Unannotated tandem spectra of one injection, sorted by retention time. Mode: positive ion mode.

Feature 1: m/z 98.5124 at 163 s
87.0037:999 96.0091:237 77.9978:152 88.0228:148 90.9483:131 95.9898:97

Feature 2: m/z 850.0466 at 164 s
808.0013:999 850.0443:285 245.9387:136 319.9352:135 808.9944:128 543.9636:97 756.2324:82 288.0023:77 695.0040:76 185.9493:73 540.6181:73 810.0042:66 183.9846:65 238.9528:65 299.9225:65 302.9975:65 523.0248:62 508.2676:60 422.0544:57 156.0214:56 467.7244:56 703.9518:53

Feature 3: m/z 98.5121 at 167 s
87.0045:999 96.0113:521 82.9986:203 88.0212:116 95.9955:109

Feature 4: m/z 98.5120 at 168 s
96.0100:999 87.0044:868 76.0186:177 77.9994:131 94.0266:109 82.9945:54

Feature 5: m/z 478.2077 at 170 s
213.0896:999 214.0944:158 153.0692:111 180.0546:59 181.0669:49 470.9671:45 396.8927:42 215.0237:40

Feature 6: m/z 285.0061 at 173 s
267.9774:999 225.9661:588 285.0102:428 117.0560:343 158.0869:200 249.9693:194 143.0718:180 144.0420:170 159.0708:163 248.2416:156 266.9561:156 251.0557:153 202.1080:136 262.9638:129 81.0713:126 214.9635:122 268.9782:122 225.0208:119 257.1353:119 195.9849:116 115.0521:112 181.9595:112

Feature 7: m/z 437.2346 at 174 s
220.1134:999 244.8836:788 205.0359:717 409.8463:619 110.0733:577 395.2466:563 259.0924:534 272.8484:534 182.0177:520 323.9856:520 396.4264:520 128.1090:492 147.1037:492 347.2019:478 339.2106:464 396.2544:464 172.8785:436 219.9153:436 321.2023:436 183.0837:422 367.0361:422 392.1732:422

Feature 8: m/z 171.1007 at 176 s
171.0979:999 109.1029:179 102.9690:103 131.9265:103 110.9745:100 88.9512:98 114.9500:98 93.0755:95 153.9586:95 83.0845:83 147.9479:78 84.9577:69 153.0539:66 165.9787:64 90.9027:47 153.0975:39 95.0492:27

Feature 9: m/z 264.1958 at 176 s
264.1937:999 144.9835:177 203.0523:137 257.9804:129 223.9696:109 183.0363:104 120.0779:97 95.0144:91 83.0859:89 192.1117:89 113.9626:84 121.0842:84 123.1118:84 166.0926:84 84.9587:80 90.0474:77 98.9893:73 117.0561:71 162.0781:71 194.8177:69 204.0056:60 224.9884:60

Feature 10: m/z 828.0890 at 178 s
828.0822:999 213.0889:237 147.0753:173 268.1354:168 396.8489:160 129.1014:146 140.1116:136 415.1646:133 237.1101:125 369.1588:123 740.8741:117 434.2191:115 227.1218:109 469.2221:109 575.9547:109 167.1151:107 430.0641:107 450.2787:104 459.1671:104 236.1348:101 244.1182:101 353.9787:101

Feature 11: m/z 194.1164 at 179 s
194.1179:999 135.0445:279 148.9789:174 116.9915:150 183.0464:146 177.1256:129 136.0366:125 152.9723:125 107.9602:121 177.0564:117 98.9840:113 150.0091:101 165.0008:97 105.0015:49

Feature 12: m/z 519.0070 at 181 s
498.4916:999 507.4944:969 500.0024:408 244.0536:225 417.0075:196 451.9676:196 459.1305:191 517.0056:191 471.2937:183 277.9758:170 502.1606:166 234.9542:157 241.1245:157 279.1168:157 436.0160:157 319.8904:153 133.0865:149 445.5090:145 503.2825:145 277.9293:140 498.9975:140 269.0648:136

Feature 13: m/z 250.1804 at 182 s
250.1787:999 205.9495:168 145.0183:126 232.1788:122 163.0296:117 202.9152:117 153.0219:113 193.1389:106 75.0647:103 171.1254:99 163.2088:96 221.0507:96 117.0873:90 182.9216:90 150.9754:87 187.8958:85 194.9908:80 247.0938:78 209.9936:76 227.1019:73 85.1030:71 188.1414:71

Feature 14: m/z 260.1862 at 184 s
260.1881:999 85.0277:495 255.9836:127 164.9930:115 143.8860:97 218.9997:94 117.0900:87 137.0674:87 141.9572:87 135.9426:83 86.0339:81 100.0840:78 166.2017:78 201.1120:78 218.8864:71 207.8734:69 157.9849:67 178.9980:67 116.1078:64 235.0273:64 245.0976:60 235.8954:55

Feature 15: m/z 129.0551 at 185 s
101.0593:999 129.0526:251

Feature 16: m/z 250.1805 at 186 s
250.1822:999 232.1732:108 181.0386:84 189.1285:47 193.1355:47 181.0650:44 210.9104:37 232.9654:37 233.1208:35 173.0271:33 176.7954:33 242.9390:33 179.9989:30 217.0852:28 169.0864:27 203.0353:27 125.0220:26 233.1818:26 206.0854:23 223.0092:23 183.0461:22 145.9658:21

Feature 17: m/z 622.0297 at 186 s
622.0313:999 540.0076:146 477.9952:114 245.9390:66 246.9175:62 229.9242:59 619.3002:53 269.9431:50 267.9406:49 393.9658:47 243.9293:41 455.9831:41 210.9190:38 457.9973:38 558.0109:38 252.9488:33 292.0273:32 145.0184:30 413.9789:30 558.0400:30 588.4083:28 148.9523:27

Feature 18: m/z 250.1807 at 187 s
250.1827:999 232.1676:66 189.0301:64 88.9528:53 144.9642:53 190.0143:53 179.9779:46 213.0406:43 116.9636:42 174.0962:41 228.0496:41 205.0408:40 140.0460:33 81.0705:32 191.0647:32 195.0976:32 233.1721:32 205.0683:31 124.9537:29 167.9502:29 161.0027:28 183.0072:28

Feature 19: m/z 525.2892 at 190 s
525.2915:999 230.0810:131 398.7900:116 244.9646:111 223.0904:94 264.9471:94 283.0269:94 373.0370:94 119.0557:92 264.1025:92 102.0901:89 457.8990:89 190.0437:87 134.1090:84 370.9073:84 433.1027:84 437.2389:84 274.8988:82 249.9149:79 244.9219:77 347.9866:77 500.4893:74

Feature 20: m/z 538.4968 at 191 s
507.4928:999 516.5029:448 481.2789:186 510.5033:175 252.1510:171 154.9483:167 342.8381:163 283.0860:144 507.3546:144 236.9351:140 314.1996:140 438.9449:140 446.8908:140 120.0795:137 333.0779:137 498.5214:137 499.0002:137 210.9159:133 416.1754:129 502.7703:129 519.4803:129 328.9699:125

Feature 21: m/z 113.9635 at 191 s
113.9635:999 79.0188:214 90.9465:203 101.0157:127 95.0480:109 100.9520:105

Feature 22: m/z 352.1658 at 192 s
120.0803:999 352.1692:712 205.0981:664 188.0693:362 189.0758:117 121.0848:112 206.0968:101 175.0852:94 341.0044:86 146.0580:82 328.9568:69 130.0672:66 326.8420:56 293.9986:52 315.1392:51 140.9982:49 216.0401:49 317.1238:48 164.0366:47 333.1362:47 121.0342:45 202.1047:45

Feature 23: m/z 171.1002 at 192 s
171.1001:999 131.9298:333 131.0226:214 120.9845:193 125.1003:185 84.9574:160 167.9519:160 111.0814:156 107.0892:152 124.0823:132 100.9995:127 127.0068:127 139.9877:123 149.9409:107 128.9825:99 79.0539:86 131.9986:70 98.9601:58

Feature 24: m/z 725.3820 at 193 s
725.3876:999 645.3619:207 524.2576:199 159.0939:160 543.2250:129 527.0038:121 715.8665:117 519.7889:111 572.5328:111 650.8384:107 402.1513:103 183.0944:101 590.1712:101 232.1163:100 446.9915:100 594.2708:100 354.6917:98 546.9509:98 295.1689:90 418.5119:88 300.1706:86 559.7599:86

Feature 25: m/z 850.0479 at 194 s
807.9976:999 809.0033:211 675.9783:95 246.9151:92 359.9543:87 263.0870:82 746.0237:75 847.5101:73 250.9091:71 319.9357:70 339.9431:70 731.8189:68 676.9967:67 231.0641:65 426.7870:65 297.9189:62 537.1160:62 682.8277:62 391.0960:60 674.0683:60 162.0421:59 232.9448:59

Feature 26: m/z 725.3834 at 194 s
725.3825:999 173.1240:300 159.0887:217 290.1121:193 403.7321:190 222.0933:179 572.1522:176 475.8432:165 594.8110:162 403.1707:158 649.4368:155 722.8904:155 220.8501:152 354.9779:152 646.3596:152 262.1396:148 309.2056:148 632.9191:148 258.9498:145 647.3752:141 441.8399:138 590.0438:138

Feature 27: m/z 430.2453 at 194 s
216.1270:999 230.9297:181 355.9974:151 183.0870:148 174.9936:145 236.0400:141 87.1023:135 353.1362:126 83.0201:117 369.0420:117 85.0236:114 349.0175:111 365.2060:111 123.1141:108 218.1318:105 266.1355:105 350.2017:105 159.0647:101 161.0677:101 241.0665:101 242.1335:101 250.8618:101

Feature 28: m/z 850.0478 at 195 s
808.0005:999 809.0065:283 675.9874:176 850.0593:173 299.9305:99 480.8761:86 607.0279:82 228.9095:81 724.0436:81 563.9614:77 284.9912:72 509.2230:72 694.9511:72 246.9203:69 175.9908:67 359.9492:67 463.5429:66 245.9498:64 413.1832:63 449.9637:63 848.1954:63 303.0481:61

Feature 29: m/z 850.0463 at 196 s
808.0039:999 809.0048:359 850.0453:246 299.9264:97 245.9341:85 227.9291:75 655.9730:74 543.9653:69 626.0463:68 632.8907:66 535.9365:63 472.9450:62 675.9801:61 317.0590:59 173.1292:58 618.8421:58 210.9217:56 311.0090:55 354.9446:55 135.0002:53 268.0056:52 660.0645:52

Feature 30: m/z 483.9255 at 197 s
132.1034:999 86.0958:866 159.0869:391 288.1274:265 380.0373:247 403.3938:225 171.0461:214 341.1782:214 239.1203:199 335.1975:199 386.1684:188 366.0110:181 220.1225:177 408.1513:177 84.0809:173 365.2008:166 302.9717:162 378.1818:159 214.1198:151 464.9353:151 277.1359:147 334.9567:147

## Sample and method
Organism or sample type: Homo sapiens
MS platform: maXis 4G
Study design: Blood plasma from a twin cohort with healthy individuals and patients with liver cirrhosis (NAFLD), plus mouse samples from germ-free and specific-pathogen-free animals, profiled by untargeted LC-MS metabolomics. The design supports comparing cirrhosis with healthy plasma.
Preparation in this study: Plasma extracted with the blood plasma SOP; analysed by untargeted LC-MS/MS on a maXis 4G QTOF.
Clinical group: healthy
Material: blood plasma
Title: Nobel twin study blood plasma
